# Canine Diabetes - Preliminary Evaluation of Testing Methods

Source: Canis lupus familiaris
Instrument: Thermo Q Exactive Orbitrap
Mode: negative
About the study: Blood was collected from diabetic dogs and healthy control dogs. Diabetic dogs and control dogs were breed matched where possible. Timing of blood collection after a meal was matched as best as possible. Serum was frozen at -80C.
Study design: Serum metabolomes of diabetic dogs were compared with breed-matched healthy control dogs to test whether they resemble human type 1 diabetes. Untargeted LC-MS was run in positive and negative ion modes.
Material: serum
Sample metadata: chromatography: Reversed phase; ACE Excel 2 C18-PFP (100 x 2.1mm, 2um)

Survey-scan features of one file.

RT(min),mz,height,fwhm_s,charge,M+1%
13.92,387.2151,1.2e5,2,1,28
13.95,98.9389,1.7e5,7,-,-
13.95,466.2936,1.4e5,2,-,-
13.95,552.3668,2.1e5,4,1,33
13.95,260.9160,1.6e5,50,-,-
13.98,189.9314,1.9e5,63,-,-
14.00,592.3616,3.1e5,3,1,31
14.00,116.8947,1.0e5,26,-,-
14.03,102.9328,1.9e5,43,-,-
14.04,747.5661,2.6e5,62,-,-
14.06,116.9616,1.1e5,18,-,-
14.08,626.2762,1.6e5,4,1,38
14.08,99.9254,3.0e5,20,-,-
14.08,622.3337,1.0e5,4,1,32
14.08,544.3171,7.9e4,3,-,-
14.09,92.0249,1.7e5,49,-,-
14.09,112.9985,1.1e5,3,-,-
14.10,824.5445,2.5e5,52,-,-
14.11,116.8949,1.1e5,7,-,-
14.13,299.2589,2.0e5,3,1,17
14.14,109.0405,2.0e5,3,-,-
14.14,145.0517,1.4e5,1,-,-
14.14,122.0360,9.4e4,1,-,-
14.14,136.0514,9.3e4,2,-,-
14.15,361.2050,1.4e5,2,1,22
14.15,120.9964,9.5e4,3,-,-
14.17,116.8944,1.1e5,6,-,-
14.17,185.9159,8.9e4,50,-,-
14.17,90.9331,1.0e5,60,-,-
14.18,271.2278,8.9e4,2,-,-
14.19,112.9986,1.2e5,23,-,-
14.20,99.9254,3.1e5,2,-,-
14.21,773.5825,7.6e4,50,-,-
14.22,99.9253,3.4e5,7,-,-
14.23,116.9615,1.3e5,10,-,-
14.23,119.9469,7.7e4,39,-,-
14.24,102.9324,1.9e5,64,-,-
14.24,299.2589,2.5e5,2,1,21
14.25,116.8969,9.4e4,2,-,-
14.26,98.9389,2.0e5,22,-,-
14.26,825.5479,1.3e5,51,-,-
14.26,745.5502,8.5e4,38,1,41
14.27,182.9001,7.5e4,51,-,-
14.27,293.1788,2.2e5,10,-,-
14.27,117.0599,8.1e4,2,-,-
14.27,480.3093,4.6e5,3,1,30
14.27,116.7951,9.3e4,1,-,-
14.28,325.1840,6.1e5,29,1,22
14.28,748.5694,1.2e5,62,-,-
14.28,184.9158,6.3e5,51,-,-
14.28,117.0620,8.3e4,2,-,-
14.30,116.8949,1.2e5,3,-,-
14.32,137.8917,9.7e4,46,-,-
14.33,212.9107,1.4e5,49,-,-
14.33,116.8952,1.3e5,8,-,-
14.34,174.8869,1.6e5,50,-,-
14.35,99.9253,3.1e5,2,-,-
14.35,199.8508,1.2e5,48,-,-
14.35,174.8634,1.1e5,44,-,-
14.37,220.8489,1.2e5,50,-,-
14.37,874.4899,1.0e5,40,-,-
14.37,256.8461,3.1e5,46,-,-
14.38,99.9253,3.1e5,3,-,-
14.39,803.5636,4.2e5,52,-,-
14.39,214.8592,9.9e4,43,-,-
14.41,98.9389,2.1e5,7,-,-
14.43,99.9253,3.0e5,1,-,-
14.44,636.3492,2.7e5,5,-,-
14.44,558.3330,2.0e5,5,1,32
14.44,113.0243,1.1e5,65,-,-
14.44,640.2922,5.4e5,4,-,-
14.45,99.9253,3.0e5,1,-,-
14.45,637.3525,1.0e5,4,-,-
14.45,560.3304,7.5e4,5,1,33
14.45,641.2945,2.2e5,4,-,-
14.45,134.0358,8.4e4,6,-,-
14.46,163.0624,1.1e5,3,-,-
14.46,157.0518,8.1e4,2,-,-
14.47,580.2345,3.0e5,3,1,39
14.47,205.9662,7.4e4,3,-,-
14.48,548.2965,1.7e5,3,1,32
14.48,99.9253,3.2e5,2,-,-
14.49,159.9390,1.7e5,50,-,-
14.50,155.8656,1.1e5,49,-,-
14.50,161.9353,1.2e5,50,-,-
14.51,153.8684,1.6e5,49,-,-
14.51,812.5856,8.6e4,50,-,-
14.52,218.8532,3.4e5,50,-,-
14.52,117.0606,8.3e4,3,-,-
14.52,167.8366,9.6e4,42,-,-
14.52,99.9253,3.2e5,4,-,-
14.53,98.9389,2.1e5,7,-,-
14.53,217.8537,2.1e5,45,-,-
14.53,831.5943,8.2e4,42,-,-
14.54,169.8340,1.2e5,41,-,-
14.54,850.5601,1.1e5,50,-,-
14.54,509.1239,8.2e4,8,1,46
14.54,112.9987,1.1e5,45,-,-
14.54,838.5996,9.1e4,38,-,-
14.55,853.5790,9.0e4,38,-,-
14.55,898.4909,9.8e4,31,1,65
14.56,99.9254,3.3e5,3,-,-
14.57,116.9620,1.4e5,20,-,-
14.57,299.2589,6.5e5,2,1,22
14.57,83.0245,4.4e5,2,-,-
14.57,116.7951,7.8e4,2,-,-
14.58,116.9637,1.0e5,5,-,-
14.61,264.8366,9.2e4,2,-,-
14.62,668.2886,7.6e4,6,1,47
14.62,509.3369,1.1e5,2,-,-
14.62,637.3528,2.4e5,7,-,-
14.62,509.3427,9.9e4,3,-,-
14.63,196.0249,9.7e4,5,-,-
14.63,508.3347,3.1e5,5,-,-
14.63,98.9388,2.0e5,6,-,-
14.63,638.2980,1.2e5,6,-,-
14.64,716.2920,1.3e5,7,-,-
14.64,559.3371,2.1e5,6,-,-
14.64,560.3306,2.6e5,6,-,-
14.65,509.3353,9.3e4,2,-,-
14.65,213.0152,8.9e4,9,-,-
14.65,708.2802,1.4e5,9,1,51
14.65,203.9393,1.2e5,6,-,-
14.66,205.9372,1.0e5,4,-,-
14.66,509.3431,8.8e4,2,-,-
14.66,145.0518,2.9e5,1,-,-
14.66,130.0410,2.7e5,1,-,-
14.66,163.0624,1.8e5,1,-,-
14.66,122.0360,1.7e5,1,-,-
14.66,136.0515,1.6e5,1,-,-
14.66,132.0566,1.6e5,1,-,-
14.66,134.0359,1.6e5,1,-,-
14.66,148.0516,1.4e5,1,-,-
14.66,157.0517,1.3e5,1,-,-
14.66,118.0409,1.2e5,1,-,-
14.66,123.9019,1.2e5,6,-,-
14.66,171.0674,1.1e5,1,-,-
14.66,149.0462,1.1e5,6,-,-
14.66,159.0675,9.9e4,1,-,-
14.66,175.0624,9.3e4,1,-,-
14.66,121.0520,8.4e4,6,-,-
14.66,117.0200,8.3e4,2,-,-
14.67,99.9253,2.8e5,1,-,-
14.68,148.0516,1.0e5,2,-,-
14.70,508.3401,1.3e5,2,-,-
14.72,299.2589,1.1e5,3,1,21
14.72,99.9254,2.9e5,3,-,-
14.73,594.3777,1.7e5,4,1,38
14.73,98.9388,1.9e5,1,-,-
14.76,98.9389,2.2e5,4,-,-
14.77,99.9253,3.3e5,3,-,-
14.79,742.5387,8.5e4,30,-,-
14.80,104.0251,8.9e4,2,-,-
14.81,165.0406,1.8e5,4,-,-
14.81,240.0594,1.2e5,3,-,-
14.81,223.0278,7.7e4,3,-,-
14.81,241.0558,7.5e4,3,-,-
14.82,339.1995,1.7e5,19,1,23
14.82,99.9253,3.3e5,1,-,-
14.82,345.1855,7.8e4,2,1,32
14.83,829.5780,1.9e5,48,-,-
14.83,107.0441,1.7e5,2,-,-
14.83,163.0625,1.4e5,2,-,-
14.83,122.0360,1.3e5,2,-,-
14.83,148.0517,8.0e4,2,-,-
14.84,830.5893,1.7e5,42,-,-
14.84,832.6060,1.2e5,33,-,-
14.85,116.7958,7.5e4,2,-,-
14.86,99.9253,3.3e5,2,-,-
14.87,812.5858,8.4e4,41,-,-
14.88,99.9253,3.4e5,1,-,-
14.88,636.3901,2.6e5,3,1,38
14.89,838.6025,8.4e4,41,-,-
14.90,99.9253,3.1e5,1,-,-
14.90,804.5707,2.1e5,42,-,-
14.90,509.1239,8.2e4,57,1,47
14.91,99.9253,3.4e5,1,-,-
14.92,828.5732,4.4e5,50,-,-
14.92,132.0565,1.0e5,2,-,-
14.93,117.0603,1.0e5,3,-,-
14.94,831.5944,7.6e4,39,-,-
14.94,854.5898,1.4e5,53,-,-
14.94,874.4890,1.1e5,42,-,-
14.94,801.5482,8.0e4,41,-,-
14.95,297.2433,7.8e4,2,-,-
14.97,99.9253,3.4e5,6,-,-
14.97,197.8078,1.0e5,48,-,-
14.99,145.0517,3.2e5,1,-,-
14.99,136.0514,2.3e5,1,-,-
14.99,120.0566,2.1e5,1,-,-
14.99,122.0360,1.8e5,1,-,-
14.99,157.0518,1.6e5,1,-,-
14.99,132.0566,1.6e5,1,-,-
14.99,163.0624,1.5e5,1,-,-
14.99,148.0516,1.2e5,1,-,-
14.99,117.0201,1.2e5,1,-,-
14.99,159.0672,9.0e4,1,-,-
14.99,107.0250,9.0e4,2,-,-
14.99,171.0673,8.4e4,1,-,-
15.00,117.0605,8.4e4,2,-,-
15.00,800.5445,1.4e5,53,-,-
15.03,99.9253,3.3e5,3,-,-
15.04,117.0600,1.1e5,2,-,-
15.04,874.5617,7.9e4,30,-,-
15.04,116.7976,1.1e5,1,-,-
15.04,117.0623,8.9e4,2,-,-
15.06,107.0441,1.7e5,4,-,-
15.07,898.4907,1.3e5,47,-,-
15.08,271.2277,1.7e5,3,1,22
15.08,297.2432,7.5e4,2,1,30
15.09,99.9253,3.5e5,4,-,-
15.10,116.8967,1.4e5,5,-,-
15.12,91.0297,9.3e4,23,-,-
15.12,269.2119,7.9e4,2,-,-
15.13,694.4301,1.1e5,8,1,44
15.14,99.9253,3.2e5,1,-,-
15.14,98.9389,2.0e5,24,-,-
15.14,415.2253,8.3e4,19,-,-
15.16,91.0297,8.7e4,8,-,-
15.16,90.0093,8.1e4,1,-,-
15.17,99.9253,3.6e5,4,-,-
15.21,107.0441,1.8e5,2,-,-
15.21,163.0624,1.2e5,2,-,-
15.21,205.9661,9.3e4,2,-,-
15.21,582.3772,8.8e4,5,1,35
15.21,148.0516,8.0e4,2,-,-
15.22,116.9617,1.6e5,34,-,-
15.23,117.0604,8.3e4,2,-,-
15.24,899.4941,7.8e4,46,-,-
15.28,116.8947,1.6e5,51,-,-
15.28,132.0565,1.4e5,1,-,-
15.28,121.0519,9.9e4,1,-,-
15.28,159.0674,8.0e4,1,-,-
15.29,92.0250,2.8e5,45,-,-
15.31,99.9253,3.6e5,7,-,-
15.32,117.0600,8.4e4,3,-,-
15.32,301.2171,1.2e5,2,1,19
15.33,116.7953,9.0e4,2,-,-
15.34,666.3985,1.4e5,10,-,-
15.35,90.0092,7.8e4,1,-,-
15.37,99.9253,3.6e5,3,-,-
15.39,83.0245,5.1e5,2,1,2
15.39,91.0297,8.8e4,11,-,-
15.40,98.9389,2.0e5,6,-,-
15.41,676.4193,8.2e4,5,-,-
15.42,117.0605,1.1e5,1,-,-
15.42,90.0093,7.5e4,1,-,-
15.42,107.0441,1.6e5,4,-,-
15.42,118.0408,9.9e4,3,-,-
15.42,108.0202,7.6e4,2,-,-
15.43,148.0516,9.9e4,4,-,-
15.45,98.9389,2.4e5,6,-,-
15.45,277.2170,1.9e5,2,1,24
15.45,159.0675,7.8e4,1,-,-
15.46,116.8951,1.7e5,18,-,-
15.46,122.0360,1.6e5,1,-,-
15.46,377.1422,1.3e5,2,1,28
15.46,425.1477,1.2e5,3,1,28
15.46,136.0514,1.2e5,1,-,-
15.46,148.0517,9.9e4,1,-,-
15.46,171.0675,8.7e4,1,-,-
15.48,112.9986,1.1e5,9,-,-
15.48,116.7959,9.3e4,2,-,-
15.49,99.9253,3.8e5,2,-,-
15.49,90.0093,8.7e4,1,-,-
15.50,116.9638,1.4e5,3,-,-
15.51,116.9620,1.7e5,40,-,-
15.52,98.9388,2.2e5,1,-,-
15.52,145.0517,3.8e5,1,1,9
15.52,109.0406,3.6e5,2,-,-
15.52,131.0362,3.4e5,1,-,-
15.52,116.0254,3.0e5,2,1,7
15.52,130.0410,3.0e5,2,-,-
15.52,120.0566,2.1e5,1,-,-
15.52,122.0360,1.9e5,1,-,-
15.52,163.0624,1.8e5,1,-,-
15.52,136.0514,1.8e5,1,-,-
15.52,157.0518,1.8e5,1,-,-
15.52,132.0566,1.6e5,1,-,-
15.52,117.0203,1.5e5,1,-,-
15.52,124.0515,1.3e5,2,-,-
15.52,134.0359,1.3e5,1,-,-
15.52,133.0519,1.2e5,2,-,-
15.52,148.0516,1.2e5,1,-,-
15.52,118.0409,1.2e5,1,-,-
15.52,205.9661,1.1e5,2,-,-
15.52,121.0520,1.0e5,2,-,-
15.52,159.0674,9.3e4,1,-,-
15.52,108.0202,9.2e4,1,-,-
15.52,171.0675,8.9e4,1,-,-
15.52,186.0785,8.3e4,1,-,-
15.52,149.0464,8.3e4,2,-,-
15.52,104.0251,7.9e4,1,-,-
15.52,107.0250,7.6e4,2,-,-
15.54,116.7951,1.2e5,3,-,-
15.55,117.0602,1.5e5,4,1,8
15.55,116.7984,9.1e4,3,-,-
15.55,117.0635,7.7e4,2,-,-
15.56,212.9107,1.5e5,89,-,-
15.56,214.8592,1.6e5,137,-,-
15.58,148.0517,9.1e4,1,-,-
15.58,117.0626,7.9e4,1,-,-
15.59,99.9253,3.9e5,6,-,-
15.59,90.0093,1.1e5,1,-,-
15.59,104.0251,1.0e5,1,-,-
15.60,153.8684,3.0e5,59,-,-
15.60,155.8656,2.0e5,41,-,-
15.61,99.9253,4.0e5,2,-,-
15.63,286.8408,9.9e4,44,-,-
15.63,90.0093,8.6e4,1,-,-
15.64,99.9253,3.7e5,2,-,-
15.64,116.9635,1.4e5,3,-,-
15.66,314.0789,8.1e4,4,-,-
15.66,136.0514,1.5e5,1,-,-
15.66,132.0565,1.4e5,2,-,-
15.66,171.0673,9.3e4,1,-,-
15.66,148.0516,9.2e4,1,-,-
15.67,239.0594,5.8e5,4,-,-
15.67,313.0783,3.2e5,4,-,-
15.67,240.0596,1.1e5,4,-,-
15.67,581.1401,8.0e4,3,-,-
15.69,90.0093,8.5e4,1,-,-
15.69,116.7990,7.6e4,1,-,-
15.69,112.9986,1.2e5,6,-,-
15.70,117.0601,1.6e5,3,1,13
15.70,116.8951,1.7e5,3,-,-
15.70,145.0517,2.9e5,3,-,-
15.70,116.7953,1.5e5,3,-,-
15.70,108.0202,8.3e4,3,-,-
15.71,218.8531,4.8e5,90,-,-
15.72,262.9112,7.8e4,82,-,-
15.72,148.9186,4.4e5,183,-,-
15.73,327.2326,5.3e5,2,1,25
15.73,208.8246,7.5e4,75,-,-
15.74,107.0440,1.6e5,2,-,-
15.74,148.9387,9.8e4,159,-,-
15.75,116.8947,1.6e5,2,-,-
15.75,116.7979,9.0e4,1,-,-
15.75,90.0093,1.0e5,1,-,-
15.76,98.9389,2.8e5,14,-,-
15.76,167.8366,2.2e5,43,-,-
15.77,132.9002,6.3e5,34,-,-
15.77,137.8917,4.5e5,34,-,-
15.77,171.8314,1.6e5,38,-,-
15.77,194.9241,3.7e5,158,-,-
15.78,119.9241,1.2e5,22,-,-
15.78,199.8507,1.2e5,98,-,-
15.78,252.9031,1.1e5,103,-,-
15.78,196.9018,9.4e4,24,-,-
15.78,169.8340,2.9e5,47,-,-
15.79,195.9055,8.3e4,31,-,-
15.79,327.1265,1.2e5,2,1,25
15.79,98.9389,2.7e5,4,-,-
15.79,112.9987,1.1e5,6,-,-
15.80,99.9253,4.6e5,10,-,-
15.80,138.8903,1.9e5,43,-,-
15.81,217.8536,3.5e5,138,-,-
15.81,198.8971,7.7e4,34,-,-
15.82,205.9661,1.6e5,2,-,-
15.82,132.0566,1.1e5,1,-,-
15.82,171.0673,7.4e4,1,-,-
15.82,163.0624,1.6e5,1,-,-
15.82,122.0360,1.5e5,2,-,-
15.82,136.0514,1.3e5,1,-,-
15.82,117.0626,7.7e4,2,-,-
15.83,116.8946,1.6e5,2,-,-
15.83,99.9253,4.2e5,4,-,-
15.85,90.0092,8.2e4,1,-,-
15.85,220.8489,1.7e5,88,-,-
15.85,256.8461,5.2e5,136,-,-
15.85,116.8948,1.8e5,3,-,-
15.86,260.9160,1.9e5,88,-,-
15.86,124.0515,1.0e5,1,-,-
15.87,148.0516,9.7e4,1,-,-
15.87,104.9287,1.1e5,91,-,-
15.87,116.7956,9.2e4,2,-,-
15.89,257.8453,1.3e5,85,-,-
15.90,99.9253,4.1e5,3,-,-
15.90,116.8948,1.6e5,2,-,-
15.91,145.0518,5.8e5,1,-,-
15.91,131.0362,4.7e5,1,-,-
15.91,109.0405,4.5e5,1,1,5
15.91,130.0410,4.2e5,1,1,7
15.91,136.0515,2.6e5,1,-,-
15.91,122.0360,2.5e5,1,-,-
15.91,163.0625,2.5e5,1,-,-
15.91,157.0518,2.1e5,1,-,-
15.91,120.0565,2.1e5,1,-,-
15.91,134.0359,2.1e5,1,-,-
15.91,132.0566,2.1e5,1,-,-
15.91,148.0516,1.7e5,1,-,-
15.91,118.0409,1.6e5,1,-,-
15.91,124.0516,1.6e5,1,-,-
15.91,171.0673,1.5e5,1,-,-
15.91,149.0464,1.4e5,1,-,-
15.91,121.0520,1.4e5,1,-,-
15.91,159.0674,1.3e5,1,-,-
15.91,186.0785,1.3e5,1,-,-
15.91,108.0202,1.2e5,1,-,-
15.91,147.0675,1.1e5,1,-,-
